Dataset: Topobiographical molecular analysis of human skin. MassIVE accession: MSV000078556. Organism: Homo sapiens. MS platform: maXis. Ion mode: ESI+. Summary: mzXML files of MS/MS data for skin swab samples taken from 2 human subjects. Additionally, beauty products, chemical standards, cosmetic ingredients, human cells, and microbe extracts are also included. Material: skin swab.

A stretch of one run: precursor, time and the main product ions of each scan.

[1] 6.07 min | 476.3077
107.0497 ... 0.09
114.1027 ... 0.06
135.0804 ... 0.14
173.0980 ... 0.11
191.1065 ... 1.00
192.1118 ... 0.14
235.1398 ... 0.07
309.2071 ... 0.15
310.2103 ... 0.10
323.1634 ... 0.12

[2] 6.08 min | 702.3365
105.0340 ... 0.23
106.0374 ... 0.02
163.0751 ... 0.57
164.0790 ... 0.07
343.1542 ... 0.28
344.1562 ... 0.06
345.1606 ... 0.03
360.1760 ... 0.05
361.1872 ... 0.03
365.1366 ... 1.00

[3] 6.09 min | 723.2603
124.0786 ... 0.07
160.0435 ... 0.07
193.0960 ... 0.07
347.2339 ... 0.07
365.1436 ... 0.12
366.1426 ... 0.11
381.1101 ... 1.00
382.1142 ... 0.40
383.1095 ... 0.14
384.1062 ... 0.11

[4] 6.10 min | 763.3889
105.0343 ... 0.06
221.0546 ... 0.09
321.1435 ... 0.08
365.1343 ... 0.18
366.1393 ... 0.05
377.2334 ... 0.05
421.2312 ... 1.00
422.2368 ... 0.26
423.2423 ... 0.06
437.0853 ... 0.05

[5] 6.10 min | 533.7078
105.0338 ... 0.28
163.0760 ... 0.12
319.0479 ... 0.09
362.1278 ... 1.00
363.1287 ... 0.23
364.1201 ... 0.11
381.0968 ... 0.11
399.1130 ... 0.23
400.1181 ... 0.09
504.1342 ... 0.09

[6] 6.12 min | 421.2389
125.0992 ... 0.09
141.9699 ... 0.10
142.9381 ... 0.10
153.0537 ... 0.11
295.2303 ... 0.15
321.1416 ... 0.15
365.1374 ... 0.12
366.1372 ... 0.23
374.0735 ... 0.10
421.2325 ... 1.00

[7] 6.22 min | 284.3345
103.0761 ... 0.09
139.1120 ... 0.09
149.1340 ... 0.13
159.0790 ... 0.08
178.1628 ... 0.08
235.9799 ... 0.08
241.0646 ... 0.11
247.1996 ... 0.09
250.1876 ... 0.07
284.3322 ... 1.00

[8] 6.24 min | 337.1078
113.1342 ... 0.07
153.0908 ... 0.07
202.1225 ... 0.08
206.1247 ... 0.08
244.0559 ... 0.07
257.1006 ... 0.10
291.1223 ... 0.08
316.1463 ... 0.10
335.1830 ... 0.12
337.1045 ... 1.00

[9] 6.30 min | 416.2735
133.0848 ... 0.06
151.0957 ... 0.30
194.1665 ... 0.04
213.2167 ... 0.05
214.2311 ... 0.04
319.2822 ... 1.00
320.2887 ... 0.31
321.2925 ... 0.06
351.1755 ... 0.04
401.2229 ... 0.05

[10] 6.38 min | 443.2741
133.0860 ... 0.36
177.1120 ... 0.18
195.1230 ... 0.29
196.1312 ... 0.07
363.1458 ... 0.08
363.3105 ... 1.00
364.3128 ... 0.52
365.3230 ... 0.12
441.2582 ... 0.09
443.2792 ... 0.11

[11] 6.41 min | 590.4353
133.0852 ... 0.39
167.0965 ... 0.27
177.1135 ... 0.41
221.1339 ... 0.27
301.1544 ... 0.19
362.0934 ... 0.20
447.2578 ... 0.54
448.1550 ... 0.19
573.3964 ... 1.00
574.4052 ... 0.65

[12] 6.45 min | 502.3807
133.0853 ... 0.11
291.2348 ... 0.22
359.2052 ... 0.34
407.3367 ... 1.00
408.3374 ... 0.18
424.3645 ... 0.60
425.3656 ... 0.13
485.3468 ... 0.53
486.3529 ... 0.23
502.3752 ... 0.32

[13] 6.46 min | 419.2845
133.0888 ... 0.59
163.0758 ... 1.00
190.9058 ... 0.57
232.1386 ... 0.57
233.0634 ... 0.54
339.1788 ... 0.48
368.2329 ... 0.54
371.2211 ... 0.46
373.2285 ... 0.46
417.1839 ... 0.67

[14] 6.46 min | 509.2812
131.0706 ... 0.06
297.1296 ... 0.06
378.1726 ... 0.06
408.3381 ... 0.06
429.3190 ... 1.00
430.3232 ... 0.28
431.3328 ... 0.10
449.7915 ... 0.06
493.2208 ... 0.06
507.3330 ... 0.54

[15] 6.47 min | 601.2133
163.0788 ... 1.00
219.1194 ... 0.62
254.1442 ... 0.67
282.1685 ... 0.64
302.9841 ... 0.62
330.2096 ... 0.64
365.2821 ... 0.64
502.8308 ... 0.64
594.3995 ... 0.64
599.3508 ... 0.64

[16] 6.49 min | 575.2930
142.9392 ... 1.00
195.0603 ... 0.39
239.0880 ... 0.39
243.1198 ... 0.50
287.1440 ... 0.30
455.3322 ... 0.96
471.3400 ... 0.37
494.3042 ... 0.46
495.3144 ... 0.34
496.4229 ... 0.65

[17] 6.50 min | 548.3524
177.1146 ... 0.09
257.2448 ... 0.11
258.1973 ... 0.08
342.1876 ... 0.09
451.3624 ... 1.00
452.3658 ... 0.40
467.3433 ... 0.09
468.3883 ... 0.87
469.3934 ... 0.25
473.3528 ... 0.13

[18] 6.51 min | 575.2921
142.9376 ... 0.06
239.0851 ... 0.05
271.1648 ... 0.03
283.1566 ... 0.04
455.3333 ... 0.08
471.3294 ... 0.05
492.3434 ... 0.03
494.2991 ... 0.04
496.4275 ... 0.04
575.2855 ... 1.00

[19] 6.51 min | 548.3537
221.1358 ... 0.10
283.1669 ... 0.14
298.1199 ... 0.12
451.3634 ... 1.00
452.3646 ... 0.22
468.3904 ... 0.75
469.3958 ... 0.32
470.4016 ... 0.10
473.3414 ... 0.13
529.3750 ... 0.10

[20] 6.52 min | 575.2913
142.9388 ... 0.10
195.0601 ... 0.07
239.0836 ... 0.06
265.1448 ... 0.05
337.1057 ... 0.05
471.3280 ... 0.05
495.3891 ... 0.11
496.3828 ... 0.05
496.4176 ... 0.08
575.2833 ... 1.00

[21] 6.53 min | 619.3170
151.0314 ... 0.06
193.0516 ... 0.05
287.1485 ... 0.05
319.2199 ... 0.06
427.2980 ... 0.06
499.3621 ... 0.20
500.3562 ... 0.05
615.4709 ... 0.05
616.4916 ... 0.05
619.3099 ... 1.00

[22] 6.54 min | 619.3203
142.9395 ... 0.33
151.0313 ... 0.38
195.0567 ... 0.31
239.0878 ... 0.34
283.1219 ... 0.34
319.2168 ... 0.34
499.3603 ... 1.00
500.3642 ... 0.38
539.3494 ... 0.51
617.4977 ... 0.31

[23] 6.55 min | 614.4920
225.1521 ... 0.13
243.1683 ... 0.09
271.2617 ... 0.11
287.1898 ... 0.13
331.2164 ... 0.09
533.3457 ... 0.12
597.4564 ... 0.45
598.4673 ... 0.18
599.4617 ... 0.09
614.4834 ... 1.00

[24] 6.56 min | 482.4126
177.1149 ... 0.18
203.0308 ... 0.08
283.1742 ... 0.53
284.1753 ... 0.10
291.2321 ... 0.08
450.7792 ... 0.08
464.7969 ... 0.08
465.3790 ... 1.00
466.3846 ... 0.47
467.3863 ... 0.12

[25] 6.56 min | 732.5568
133.0858 ... 0.09
149.1341 ... 0.05
308.7944 ... 0.05
315.3174 ... 0.05
529.3269 ... 0.05
547.3221 ... 0.06
715.5202 ... 0.16
729.4441 ... 0.05
730.5378 ... 0.06
732.5491 ... 1.00

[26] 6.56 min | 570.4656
133.0831 ... 0.16
177.1172 ... 0.11
271.2577 ... 0.20
327.2196 ... 0.11
371.2301 ... 0.25
465.3714 ... 0.10
466.8694 ... 0.12
553.4362 ... 0.45
554.4351 ... 0.24
570.4592 ... 1.00

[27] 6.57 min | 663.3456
177.1392 ... 0.07
193.1069 ... 0.07
287.1496 ... 0.09
467.9827 ... 0.07
543.3854 ... 0.35
544.3790 ... 0.15
562.3963 ... 0.09
659.5220 ... 0.13
660.5183 ... 0.07
663.3367 ... 1.00

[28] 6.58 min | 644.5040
133.0838 ... 0.08
221.1343 ... 0.10
257.2530 ... 0.09
265.1673 ... 0.11
301.2769 ... 0.09
561.3969 ... 0.22
563.4023 ... 0.08
627.4700 ... 0.40
628.4724 ... 0.14
644.4946 ... 1.00

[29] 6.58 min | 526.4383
213.1133 ... 0.10
221.1437 ... 0.12
265.1698 ... 0.14
287.1900 ... 0.10
315.2834 ... 0.09
327.2018 ... 0.36
328.2097 ... 0.13
509.4035 ... 1.00
510.4151 ... 0.27
526.4315 ... 0.40

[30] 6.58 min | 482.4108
133.0874 ... 0.19
177.1137 ... 0.12
221.1377 ... 0.10
271.2658 ... 0.16
283.1761 ... 0.33
315.2856 ... 0.12
465.3783 ... 1.00
466.3792 ... 0.18
467.3809 ... 0.11
482.4060 ... 0.39

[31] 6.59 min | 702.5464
233.0720 ... 0.18
243.1324 ... 0.09
492.9336 ... 0.09
587.4089 ... 0.13
605.4222 ... 1.00
606.4313 ... 0.42
607.4386 ... 0.18
685.5132 ... 0.14
686.5128 ... 0.10
702.5381 ... 0.77

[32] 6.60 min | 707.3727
133.0859 ... 0.08
332.1776 ... 0.10
587.4119 ... 0.40
588.4192 ... 0.10
606.4299 ... 0.09
607.4402 ... 0.09
619.3170 ... 0.08
627.4659 ... 0.15
704.5287 ... 0.09
707.3642 ... 1.00

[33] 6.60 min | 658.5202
107.0476 ... 0.09
133.0868 ... 0.15
271.2616 ... 0.11
353.2200 ... 0.11
481.2008 ... 0.08
559.0996 ... 0.09
561.3922 ... 0.08
562.4045 ... 0.14
641.4877 ... 0.30
658.5104 ... 1.00

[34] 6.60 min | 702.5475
199.1008 ... 0.10
266.1710 ... 0.09
282.1663 ... 0.10
587.4118 ... 0.14
604.4005 ... 0.11
605.4245 ... 1.00
606.4249 ... 0.32
607.4282 ... 0.10
685.5042 ... 0.31
686.5216 ... 0.18

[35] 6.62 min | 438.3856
133.0864 ... 0.21
168.9183 ... 0.07
177.1148 ... 0.09
239.1490 ... 0.45
332.1667 ... 0.08
340.2008 ... 0.07
418.0546 ... 0.08
418.2944 ... 0.08
421.3531 ... 1.00
422.3543 ... 0.28

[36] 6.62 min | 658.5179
177.1150 ... 0.10
221.1460 ... 0.09
227.8929 ... 0.10
283.2657 ... 0.11
460.2867 ... 0.14
558.8693 ... 0.10
610.2123 ... 0.10
641.4823 ... 0.45
642.4781 ... 0.15
658.5096 ... 1.00

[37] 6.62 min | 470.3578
133.0869 ... 0.14
177.1165 ... 0.14
370.7332 ... 0.13
451.3650 ... 0.83
452.3683 ... 0.39
453.3694 ... 0.18
461.8361 ... 0.31
464.3169 ... 0.14
468.3893 ... 1.00
470.3516 ... 0.21

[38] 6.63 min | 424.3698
133.0867 ... 0.25
177.1115 ... 0.19
195.1210 ... 0.13
213.2224 ... 0.14
239.1505 ... 0.55
240.1538 ... 0.12
257.2454 ... 0.21
301.2718 ... 0.14
407.3356 ... 1.00
408.3385 ... 0.32

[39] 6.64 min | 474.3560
123.1214 ... 0.70
188.1031 ... 0.62
210.1141 ... 0.73
227.2392 ... 0.70
227.9650 ... 0.70
233.1330 ... 0.65
276.1724 ... 0.73
373.2141 ... 0.62
413.1897 ... 1.00
464.3129 ... 0.68

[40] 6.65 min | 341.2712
105.0344 ... 0.03
106.0359 ... 0.02
112.9227 ... 0.02
163.0759 ... 0.11
164.0801 ... 0.03
177.0949 ... 0.02
280.1214 ... 0.02
313.1766 ... 0.02
339.2375 ... 0.02
341.2663 ... 1.00

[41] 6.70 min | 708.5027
128.0607 ... 0.18
209.0722 ... 0.19
311.1990 ... 0.19
365.1295 ... 0.21
373.2551 ... 0.19
525.2955 ... 0.19
697.8341 ... 0.20
704.5397 ... 0.19
705.5383 ... 0.24
708.4922 ... 1.00

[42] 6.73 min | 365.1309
109.0667 ... 0.07
143.0023 ... 0.06
182.0716 ... 0.06
263.1011 ... 0.06
363.1759 ... 0.08
363.2528 ... 0.10
365.1353 ... 1.00

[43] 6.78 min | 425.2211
124.0761 ... 0.29
294.1294 ... 0.34
295.0834 ... 0.28
318.1996 ... 0.39
341.1291 ... 0.32
365.2005 ... 1.00
366.1924 ... 0.47
369.8900 ... 0.29
385.1723 ... 0.33
407.3354 ... 0.48

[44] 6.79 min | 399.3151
123.1213 ... 0.58
131.0021 ... 0.64
178.9996 ... 0.83
179.9931 ... 0.69
271.2198 ... 0.64
294.1325 ... 1.00
310.1510 ... 0.61
315.1820 ... 0.61
327.2426 ... 0.72
342.0219 ... 0.61

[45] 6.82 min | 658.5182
133.0864 ... 0.06
175.0977 ... 0.08
177.1078 ... 0.11
221.1439 ... 0.10
224.1627 ... 0.06
459.2776 ... 0.16
485.3747 ... 0.07
641.4852 ... 0.29
642.4838 ... 0.13
658.5089 ... 1.00

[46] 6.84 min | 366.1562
141.9534 ... 0.92
197.9830 ... 0.83
201.0383 ... 0.96
225.0476 ... 1.00
293.8928 ... 0.79
297.1731 ... 0.96
315.1895 ... 0.96
324.3360 ... 0.96

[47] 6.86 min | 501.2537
105.0331 ... 0.48
117.0886 ... 0.48
142.9310 ... 0.42
233.1738 ... 0.48
344.2207 ... 0.42
378.3424 ... 0.44
395.1725 ... 0.54
413.1181 ... 0.48
422.3771 ... 1.00
483.3139 ... 0.44

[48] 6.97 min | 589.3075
142.9368 ... 0.08
273.1742 ... 0.06
282.1267 ... 0.10
313.2649 ... 0.07
371.2991 ... 0.11
469.3454 ... 0.11
546.3632 ... 0.13
551.3668 ... 0.16
569.3737 ... 0.16
589.2997 ... 1.00

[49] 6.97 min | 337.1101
95.0828 ... 0.69
105.0352 ... 1.00
111.0817 ... 0.81
130.0710 ... 0.67
152.1060 ... 0.69
177.0950 ... 0.56
291.1897 ... 0.64
331.2256 ... 0.56
335.1920 ... 0.56
335.2249 ... 0.92

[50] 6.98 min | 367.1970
96.9569 ... 0.08
145.0208 ... 0.07
153.0023 ... 0.08
187.0631 ... 0.08
285.1687 ... 0.08
303.1478 ... 0.10
344.1780 ... 0.08
365.1367 ... 1.00
365.2148 ... 0.08
365.2689 ... 0.11

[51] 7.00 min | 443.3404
127.1511 ... 0.04
216.0079 ... 0.04
229.9324 ... 0.04
271.1484 ... 0.04
284.8430 ... 0.04
315.9094 ... 0.04
316.8677 ... 0.04
321.2570 ... 0.04
422.1716 ... 0.04
443.3339 ... 1.00

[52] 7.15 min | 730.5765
115.1133 ... 0.10
166.0879 ... 0.10
173.1524 ... 0.20
231.1929 ... 0.19
309.2765 ... 0.11
347.2856 ... 0.13
366.2856 ... 0.09
521.6335 ... 0.10
713.5487 ... 0.16
730.5673 ... 1.00

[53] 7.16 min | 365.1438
224.0526 ... 1.00
237.0042 ... 0.88
243.0955 ... 0.67
347.3022 ... 0.75
359.9174 ... 0.92

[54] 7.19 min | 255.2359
121.1005 ... 0.32
123.1175 ... 0.41
135.1173 ... 0.70
139.1118 ... 0.37
149.1319 ... 0.48
153.1278 ... 0.37
163.1476 ... 0.59
167.1437 ... 0.37
219.2117 ... 1.00
237.2216 ... 0.79

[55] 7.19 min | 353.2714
114.9750 ... 0.46
126.9798 ... 0.83
150.9802 ... 0.50
199.0239 ... 0.89
227.0326 ... 0.80
293.1796 ... 0.63
315.2951 ... 0.50
331.1931 ... 0.50
331.2969 ... 1.00
351.2444 ... 0.87

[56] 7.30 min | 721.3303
132.0534 ... 0.71
145.1023 ... 0.80
166.0932 ... 0.63
177.1105 ... 0.94
264.1737 ... 0.69
277.9398 ... 0.69
423.4339 ... 1.00
578.2869 ... 0.83
714.6356 ... 0.66
718.4586 ... 0.74

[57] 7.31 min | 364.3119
133.0835 ... 0.56
151.0950 ... 0.51
164.0854 ... 0.90
203.0703 ... 0.54
204.0813 ... 0.90
205.0671 ... 0.51
232.0801 ... 0.88
243.0959 ... 0.71
250.0873 ... 1.00
317.1994 ... 0.66

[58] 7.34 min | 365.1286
151.0957 ... 1.00
158.9612 ... 1.00
232.0658 ... 1.00

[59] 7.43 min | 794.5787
125.0948 ... 0.77
388.2210 ... 1.00
407.2877 ... 0.68
521.5203 ... 0.81
580.8329 ... 0.81
711.9380 ... 0.74
744.4912 ... 0.77
757.3376 ... 0.77
790.6039 ... 0.74
790.6249 ... 0.71

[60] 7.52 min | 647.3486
239.0841 ... 0.17
279.8456 ... 0.10
291.7056 ... 0.10
337.1060 ... 0.11
391.2393 ... 0.09
479.4104 ... 0.08
519.1033 ... 0.08
524.4427 ... 0.08
527.3923 ... 0.21
647.3419 ... 1.00

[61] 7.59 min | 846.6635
115.1170 ... 0.12
173.1558 ... 0.17
265.9507 ... 0.08
340.8724 ... 0.09
562.3766 ... 0.10
721.5040 ... 0.12
765.5349 ... 0.12
780.4026 ... 0.09
807.3289 ... 0.08
846.6516 ... 1.00

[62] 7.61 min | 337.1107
117.0693 ... 0.56
135.1095 ... 0.62
157.8927 ... 0.56
181.1233 ... 0.59
188.0296 ... 0.56
268.8636 ... 0.68
313.2018 ... 0.74
314.2121 ... 0.59
331.2124 ... 1.00
335.2176 ... 0.85

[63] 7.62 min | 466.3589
93.0427 ... 0.56
139.8837 ... 0.58
226.1945 ... 0.56
239.1424 ... 1.00
271.2552 ... 0.69
279.1242 ... 0.64
288.0802 ... 0.72
337.1642 ... 0.56
422.2727 ... 0.61
430.4296 ... 0.61

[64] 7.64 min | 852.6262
105.0698 ... 0.43
175.1347 ... 0.43
373.1823 ... 0.43
451.9594 ... 0.48
492.1967 ... 0.48
562.3625 ... 0.48
848.6597 ... 0.98
849.6570 ... 1.00
849.7421 ... 0.46
850.6524 ... 0.72

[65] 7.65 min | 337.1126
163.1114 ... 1.00
278.2215 ... 0.88
332.2213 ... 0.79
335.2158 ... 0.92

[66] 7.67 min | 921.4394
285.2759 ... 0.71
383.2112 ... 0.68
435.2148 ... 0.71
441.2058 ... 0.77
485.3003 ... 0.68
545.2249 ... 0.64
668.3986 ... 0.71
677.9835 ... 0.71
678.9772 ... 0.68
789.9910 ... 1.00

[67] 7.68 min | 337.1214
95.0846 ... 0.96
133.0811 ... 0.91
137.0110 ... 0.87
232.8265 ... 0.91
240.2751 ... 1.00
255.8896 ... 0.87
261.2218 ... 0.83
292.8882 ... 0.87
293.2149 ... 0.83
324.2537 ... 1.00

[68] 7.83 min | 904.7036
115.1122 ... 0.05
173.1546 ... 0.10
174.1552 ... 0.05
231.1936 ... 0.06
233.1866 ... 0.06
289.2335 ... 0.04
465.3540 ... 0.03
887.6669 ... 0.03
888.6698 ... 0.03
904.6932 ... 1.00

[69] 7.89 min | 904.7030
173.1545 ... 0.07
231.1937 ... 0.13
289.2375 ... 0.03
347.2759 ... 0.02
365.2914 ... 0.03
377.2841 ... 0.02
887.6550 ... 0.04
888.6721 ... 0.02
902.6793 ... 0.03
904.6912 ... 1.00

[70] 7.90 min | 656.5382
97.0705 ... 0.32
133.0854 ... 0.46
209.9903 ... 0.28
237.1543 ... 0.34
313.3094 ... 0.38
365.2289 ... 0.28
415.2587 ... 0.46
457.6537 ... 0.28
639.5024 ... 0.99
640.5028 ... 1.00

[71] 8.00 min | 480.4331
133.0857 ... 0.14
141.1138 ... 0.12
164.0853 ... 0.09
173.1538 ... 0.10
177.1147 ... 0.14
239.1505 ... 0.38
313.3124 ... 0.10
463.4009 ... 1.00
464.4032 ... 0.27
465.4053 ... 0.09

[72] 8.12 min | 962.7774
115.1087 ... 0.78
133.0858 ... 0.74
173.1526 ... 0.70
175.1243 ... 0.74
217.1052 ... 0.70
337.0951 ... 0.74
472.3283 ... 0.89
565.9753 ... 1.00
790.3595 ... 0.78
921.9974 ... 0.93

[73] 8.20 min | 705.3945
115.0773 ... 0.34
216.0197 ... 0.37
235.1379 ... 0.31
264.2641 ... 0.52
283.1143 ... 0.55
292.3000 ... 0.55
372.2610 ... 0.33
585.4352 ... 1.00
586.4300 ... 0.66
604.4626 ... 0.40

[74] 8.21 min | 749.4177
173.1595 ... 0.38
239.0779 ... 0.40
249.2138 ... 0.40
365.1338 ... 0.40
483.3666 ... 0.36
535.3129 ... 0.40
629.4582 ... 1.00
647.4708 ... 0.38
648.4825 ... 0.56
661.4013 ... 0.47

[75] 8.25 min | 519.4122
173.1538 ... 0.61
231.1971 ... 0.26
269.7220 ... 0.23
298.7397 ... 0.21
327.7576 ... 0.27
510.8916 ... 0.94
511.3944 ... 1.00
513.3686 ... 0.50
513.8729 ... 0.32
519.4048 ... 1.00

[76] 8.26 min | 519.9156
115.1109 ... 0.19
117.0911 ... 0.18
173.1553 ... 0.32
243.1790 ... 0.16
269.7184 ... 0.17
510.8935 ... 1.00
511.3946 ... 0.50
511.8877 ... 0.29
513.3693 ... 0.37
513.8740 ... 0.31

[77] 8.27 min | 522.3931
173.1532 ... 0.44
231.1955 ... 0.32
233.1718 ... 0.30
301.2178 ... 0.29
510.8911 ... 0.86
511.3938 ... 0.57
513.3710 ... 1.00
513.8665 ... 0.38
519.4039 ... 0.68
519.9031 ... 0.61

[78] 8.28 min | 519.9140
115.1114 ... 0.20
173.1534 ... 0.34
174.1563 ... 0.15
231.1962 ... 0.21
233.1729 ... 0.14
301.2194 ... 0.17
510.8922 ... 1.00
511.3918 ... 0.62
511.8945 ... 0.15
513.3700 ... 0.67

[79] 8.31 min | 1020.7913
115.0795 ... 1.00
115.1136 ... 0.63
118.0977 ... 0.83
173.1487 ... 0.67
176.9919 ... 0.73
234.2121 ... 0.77
248.8813 ... 0.67
289.2321 ... 0.73
337.1132 ... 0.67
366.1300 ... 0.77

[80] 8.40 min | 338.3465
109.1062 ... 0.47
123.1189 ... 0.45
128.1080 ... 0.47
135.1152 ... 0.47
142.1209 ... 0.51
163.1429 ... 0.36
170.1532 ... 0.62
254.2925 ... 0.34
268.2707 ... 0.46
321.3135 ... 1.00

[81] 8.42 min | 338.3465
107.9711 ... 0.53
163.1493 ... 0.58
179.1353 ... 0.53
240.2380 ... 0.58
254.2352 ... 0.61
264.9042 ... 0.53
269.2613 ... 0.64
303.3053 ... 0.86
304.3141 ... 0.78
321.3164 ... 1.00

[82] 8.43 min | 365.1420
363.1816 ... 0.06
365.1368 ... 1.00

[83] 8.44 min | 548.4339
173.1532 ... 0.27
289.2334 ... 0.15
298.7352 ... 0.18
301.2263 ... 0.12
539.9106 ... 1.00
540.4131 ... 0.41
540.9191 ... 0.27
542.3926 ... 0.43
542.8920 ... 0.23
543.3899 ... 0.12

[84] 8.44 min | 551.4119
173.1549 ... 0.25
289.2386 ... 0.20
539.9119 ... 0.28
540.4133 ... 0.60
540.9130 ... 0.42
542.3978 ... 0.22
542.8959 ... 0.23
548.4264 ... 0.61
548.9302 ... 1.00
549.4294 ... 0.48

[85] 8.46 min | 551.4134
173.1545 ... 0.27
539.9127 ... 0.59
540.4147 ... 0.54
540.9121 ... 0.27
542.3915 ... 0.41
542.8971 ... 0.31
548.4257 ... 0.55
548.9293 ... 0.81
549.4280 ... 0.24
551.4078 ... 1.00

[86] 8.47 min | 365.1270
95.0867 ... 0.91
129.9871 ... 0.91
252.8680 ... 1.00
292.8511 ... 1.00
299.1860 ... 0.83

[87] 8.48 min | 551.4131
173.1555 ... 0.29
539.9099 ... 0.34
540.4146 ... 0.31
540.9178 ... 0.16
542.3931 ... 0.22
542.8915 ... 0.20
548.4261 ... 0.51
548.9297 ... 0.65
549.4291 ... 0.21
551.4057 ... 1.00

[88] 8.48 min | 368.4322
125.0615 ... 0.43
175.1479 ... 0.36
214.9690 ... 0.64
302.9633 ... 0.36
303.1433 ... 0.40
315.1820 ... 0.36
324.3327 ... 0.40
366.1356 ... 1.00
366.1908 ... 0.36

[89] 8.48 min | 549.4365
115.1116 ... 0.28
117.0910 ... 0.30
173.1525 ... 0.58
269.7185 ... 0.27
539.9133 ... 1.00
540.4146 ... 0.83
540.9118 ... 0.30
542.3950 ... 0.32
542.8849 ... 0.41
549.4284 ... 0.45

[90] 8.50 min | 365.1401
243.1064 ... 0.06
296.8725 ... 0.05
365.1365 ... 1.00

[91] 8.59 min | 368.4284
141.1115 ... 0.03
147.1233 ... 0.03
151.1463 ... 0.03
159.0289 ... 0.04
177.0977 ... 0.04
216.0168 ... 0.03
313.1839 ... 0.04
332.2793 ... 0.03
366.1378 ... 0.13
368.4253 ... 1.00

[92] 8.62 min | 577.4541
173.1536 ... 0.10
231.1952 ... 0.12
298.7370 ... 0.12
356.7827 ... 0.13
568.9377 ... 0.45
569.4350 ... 0.42
569.9395 ... 0.13
571.4073 ... 0.10
571.9133 ... 0.14
577.4488 ... 1.00

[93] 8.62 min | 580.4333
117.0901 ... 0.24
568.9282 ... 0.61
569.4409 ... 0.59
569.9489 ... 0.22
571.4091 ... 0.36
571.9151 ... 0.27
577.4476 ... 0.57
577.9490 ... 0.82
578.4443 ... 0.47
580.4305 ... 1.00

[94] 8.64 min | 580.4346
173.1524 ... 0.21
272.1955 ... 0.14
568.9332 ... 0.25
569.4360 ... 0.35
570.4319 ... 0.15
571.4086 ... 0.23
571.9102 ... 0.12
577.4474 ... 0.57
577.9486 ... 1.00
578.4487 ... 0.27

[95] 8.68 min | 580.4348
115.1115 ... 0.18
173.1528 ... 0.25
568.9340 ... 0.29
569.4379 ... 0.36
569.9331 ... 0.15
571.4061 ... 0.14
577.4482 ... 0.56
577.9477 ... 0.82
578.4492 ... 0.40
580.4280 ... 1.00

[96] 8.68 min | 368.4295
107.9691 ... 0.07
129.9893 ... 0.07
236.9318 ... 0.06
366.1414 ... 0.31
368.4250 ... 1.00

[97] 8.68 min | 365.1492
107.0662 ... 1.00
129.9871 ... 0.76
151.0901 ... 0.84
197.0583 ... 0.76
243.1008 ... 0.76
363.2700 ... 0.80

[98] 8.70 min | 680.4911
327.0811 ... 0.20
383.1418 ... 0.33
384.1440 ... 0.16
439.2047 ... 0.30
440.2085 ... 0.18
495.2704 ... 0.21
607.3893 ... 0.10
663.4542 ... 1.00
664.4554 ... 0.55
665.4634 ... 0.15

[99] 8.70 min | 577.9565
115.1137 ... 0.23
117.0920 ... 0.17
173.1535 ... 0.43
231.1907 ... 0.21
233.1746 ... 0.21
568.9335 ... 1.00
569.4337 ... 0.57
569.9387 ... 0.29
571.4124 ... 0.33
571.9106 ... 0.46

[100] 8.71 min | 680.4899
251.0444 ... 0.12
327.0761 ... 0.30
365.1360 ... 0.09
383.1407 ... 0.32
439.2006 ... 0.37
440.2073 ... 0.15
495.2689 ... 0.18
663.4541 ... 1.00
664.4547 ... 0.64
665.4567 ... 0.10

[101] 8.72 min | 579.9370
115.1127 ... 0.28
231.1963 ... 0.21
568.9357 ... 0.76
569.4398 ... 0.51
569.9410 ... 0.34
571.4197 ... 0.46
571.9153 ... 0.23
572.4184 ... 0.17
577.4477 ... 0.91
577.9490 ... 1.00

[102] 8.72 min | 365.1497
112.1130 ... 0.76
129.9871 ... 0.80
151.1023 ... 1.00
252.8964 ... 0.76
359.6764 ... 0.80

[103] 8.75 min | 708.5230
327.0774 ... 0.32
383.1380 ... 0.34
384.1472 ... 0.13
439.2020 ... 0.58
440.2085 ... 0.25
495.2696 ... 0.43
496.2725 ... 0.19
607.3866 ... 0.14
663.4550 ... 1.00
664.4584 ... 0.36

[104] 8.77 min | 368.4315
105.0373 ... 0.41
115.0539 ... 0.41
129.9916 ... 0.41
160.9098 ... 0.45
162.9058 ... 0.43
254.9683 ... 0.41
268.8833 ... 0.49
284.9807 ... 0.43
324.3327 ... 0.43
366.1405 ... 1.00

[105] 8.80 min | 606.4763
173.1483 ... 0.15
220.2214 ... 0.08
356.7826 ... 0.08
529.4108 ... 0.10
597.9587 ... 0.21
598.4527 ... 0.18
598.9634 ... 0.24
600.4284 ... 0.11
603.3950 ... 0.09
606.4716 ... 1.00

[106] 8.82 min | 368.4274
141.1138 ... 0.05
171.8900 ... 0.05
184.8887 ... 0.05
199.0309 ... 0.05
204.0661 ... 0.06
225.0120 ... 0.04
232.0750 ... 0.06
268.2838 ... 0.04
366.1400 ... 0.23
368.4257 ... 1.00

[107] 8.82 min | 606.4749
115.1113 ... 0.10
117.0914 ... 0.08
173.1532 ... 0.15
231.1947 ... 0.12
597.9545 ... 0.31
598.4624 ... 0.30
598.9634 ... 0.09
600.4310 ... 0.17
600.9316 ... 0.10
606.4666 ... 1.00

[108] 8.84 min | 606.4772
115.1111 ... 0.26
173.1547 ... 0.37
231.1932 ... 0.21
233.1760 ... 0.16
289.2347 ... 0.17
597.9553 ... 1.00
598.4579 ... 0.80
599.4540 ... 0.19
600.4375 ... 0.37
600.9391 ... 0.19

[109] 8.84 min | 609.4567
117.0901 ... 0.15
233.1759 ... 0.18
269.7188 ... 0.18
597.9540 ... 0.27
598.4556 ... 0.24
600.9277 ... 0.16
606.4685 ... 0.75
606.9696 ... 0.73
607.4736 ... 0.54
609.4485 ... 1.00

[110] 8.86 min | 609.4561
115.1116 ... 0.14
173.1536 ... 0.20
597.9556 ... 0.40
598.4608 ... 0.23
598.9583 ... 0.16
600.4351 ... 0.24
606.4671 ... 1.00
606.9703 ... 0.91
607.4714 ... 0.51
609.4503 ... 1.00

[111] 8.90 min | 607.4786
115.1104 ... 0.42
117.0903 ... 0.31
173.1539 ... 0.40
269.7211 ... 0.21
597.9547 ... 1.00
598.4537 ... 0.86
598.9591 ... 0.22
599.4647 ... 0.25
600.4321 ... 0.33
607.4711 ... 0.83

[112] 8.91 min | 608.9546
173.1532 ... 0.16
231.1933 ... 0.10
233.1758 ... 0.08
597.9520 ... 0.26
598.4619 ... 0.16
598.9547 ... 0.10
600.4329 ... 0.12
600.9393 ... 0.11
606.4690 ... 1.00
606.9692 ... 0.73

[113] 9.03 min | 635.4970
115.1129 ... 0.07
117.0899 ... 0.05
173.1519 ... 0.12
175.1358 ... 0.04
233.1733 ... 0.06
626.9723 ... 0.26
627.4730 ... 0.09
627.9724 ... 0.10
629.4523 ... 0.11
635.4885 ... 1.00

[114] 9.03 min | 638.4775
173.1541 ... 0.25
298.7355 ... 0.14
626.9674 ... 0.23
627.4730 ... 0.15
627.9737 ... 0.22
629.4504 ... 0.14
635.4917 ... 1.00
635.9932 ... 0.77
636.4914 ... 0.36
638.4697 ... 0.65

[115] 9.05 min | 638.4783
117.0909 ... 0.12
173.1564 ... 0.11
214.1564 ... 0.09
231.1934 ... 0.08
626.9763 ... 0.16
627.4747 ... 0.19
630.4588 ... 0.08
635.4888 ... 0.90
635.9886 ... 1.00
636.4861 ... 0.34

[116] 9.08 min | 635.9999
115.1131 ... 0.11
117.0911 ... 0.10
173.1532 ... 0.21
175.1311 ... 0.08
231.1943 ... 0.08
269.7196 ... 0.10
626.9782 ... 0.20
627.4781 ... 0.16
628.4779 ... 0.08
635.9917 ... 1.00

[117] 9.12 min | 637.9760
173.1539 ... 0.10
231.1936 ... 0.08
298.7404 ... 0.09
626.9776 ... 0.13
627.4820 ... 0.21
627.9841 ... 0.08
629.4603 ... 0.11
635.4916 ... 1.00
635.9918 ... 0.86
637.9680 ... 0.85

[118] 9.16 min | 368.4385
141.1106 ... 0.17
172.9943 ... 0.21
217.8440 ... 0.21
255.2191 ... 0.24
261.1096 ... 0.17
366.1379 ... 1.00
